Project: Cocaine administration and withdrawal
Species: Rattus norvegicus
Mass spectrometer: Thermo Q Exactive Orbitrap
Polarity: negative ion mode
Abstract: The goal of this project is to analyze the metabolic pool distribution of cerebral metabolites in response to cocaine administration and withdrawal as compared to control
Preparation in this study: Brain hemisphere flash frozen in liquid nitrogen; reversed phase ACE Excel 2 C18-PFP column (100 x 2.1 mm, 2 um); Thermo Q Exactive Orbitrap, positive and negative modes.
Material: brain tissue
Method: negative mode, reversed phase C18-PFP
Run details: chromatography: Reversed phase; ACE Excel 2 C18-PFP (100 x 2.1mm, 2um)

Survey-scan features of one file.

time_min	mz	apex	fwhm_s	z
3.53	774.0	4.8e4	3	-
3.53	578.5	4.8e4	2	-
3.54	774.3	1.1e5	3	1
3.54	619.1	5.0e4	2	1
3.59	798.9	7.6e4	2	1
3.62	451.4	1.4e5	2	1
3.62	513.2	7.9e4	2	1
3.72	726.8	4.9e4	2	-
3.75	257.2	4.4e4	2	1
3.76	997.8	4.6e4	2	1
3.81	615.0	8.6e4	2	-
3.82	869.5	5.5e4	3	1
3.83	457.2	5.2e4	2	1
3.84	665.8	7.5e4	2	1
3.91	597.0	1.0e5	2	1
3.91	796.0	6.6e4	3	1
3.93	647.7	5.6e4	2	1
3.93	863.9	4.7e4	2	1
3.95	907.1	4.6e4	3	1
3.96	680.3	6.8e4	3	1
4.07	158.2	2.6e6	2	1
4.08	157.2	4.6e5	2	-
4.08	156.2	6.0e4	2	-
4.12	487.3	1.1e6	2	1
4.12	243.3	3.3e5	2	1
4.12	975.4	1.4e5	2	1
4.12	509.3	1.2e5	3	1
4.12	997.4	7.0e4	2	1
4.13	444.3	4.2e4	2	1
4.13	283.2	1.6e5	2	1
4.17	444.3	1.1e5	2	1
4.40	285.2	3.8e5	2	1
4.46	471.3	1.2e5	2	1
4.46	309.2	6.9e4	2	1
4.46	444.3	5.5e4	2	1
4.52	471.3	1.9e5	2	1
4.52	493.3	7.7e4	2	1
4.52	235.2	5.1e4	2	-
4.53	333.2	2.5e5	2	1
4.61	157.1	5.7e4	2	-
4.62	335.2	6.2e4	2	1
4.63	239.2	6.4e4	2	1
4.66	293.1	5.6e5	2	1
4.66	377.0	5.2e4	2	1
4.66	155.2	6.7e4	2	-
4.67	311.3	7.2e5	2	1
4.67	333.3	6.2e4	2	1
4.69	243.2	2.1e5	2	1
4.70	305.1	7.2e4	2	1
4.71	335.2	6.5e4	2	1
4.81	379.9	1.2e5	2	1
4.81	382.0	7.5e4	2	1
4.83	422.3	7.3e4	2	1
4.86	313.3	3.8e5	2	1
4.86	156.2	4.3e4	1	-
4.86	335.2	4.3e4	2	1
4.87	277.2	7.9e4	2	1
4.89	361.3	6.7e4	2	1
4.89	112.0	2.0e5	276	-
4.91	190.2	6.2e6	2	1
4.91	189.3	1.5e6	2	-
4.91	241.2	6.9e5	3	1
4.91	381.0	4.3e4	2	1
4.91	215.2	7.5e4	2	1
4.93	171.1	5.4e4	2	1
4.94	422.2	6.2e4	2	1
4.98	412.9	9.8e4	2	-
4.99	514.4	1.1e5	2	1
4.99	497.2	4.4e4	3	-
5.01	243.2	2.0e5	2	-
5.01	241.2	2.6e5	2	1
5.01	815.4	6.4e4	1	1
5.02	407.3	7.1e5	2	1
5.02	837.6	1.0e5	1	1
5.02	491.0	9.9e4	2	1
5.03	223.2	8.4e4	2	1
5.03	279.2	5.5e4	2	1
5.03	316.1	4.6e4	2	-
5.05	243.2	1.6e6	2	1
5.07	221.1	1.6e6	2	1
5.07	269.2	2.8e5	3	1
5.07	267.1	5.5e4	2	-
5.08	277.2	5.0e5	2	1
5.08	255.2	1.3e5	2	1
5.08	197.1	1.2e5	2	1
5.08	327.2	5.0e4	3	1
5.08	317.2	7.3e4	2	-
5.10	249.2	2.4e5	2	1
5.11	315.3	4.3e4	2	-
5.12	271.3	6.7e5	3	1
5.13	241.2	2.7e5	2	1
5.13	659.3	1.2e5	2	1
5.13	681.3	6.6e4	2	1
5.13	317.1	2.7e5	2	1
5.14	635.3	5.6e5	2	1
5.14	657.3	1.9e5	2	1
5.14	295.3	1.8e5	3	1
5.15	267.2	7.2e4	2	1
5.15	319.2	4.3e4	2	-
5.16	223.2	1.7e6	2	1
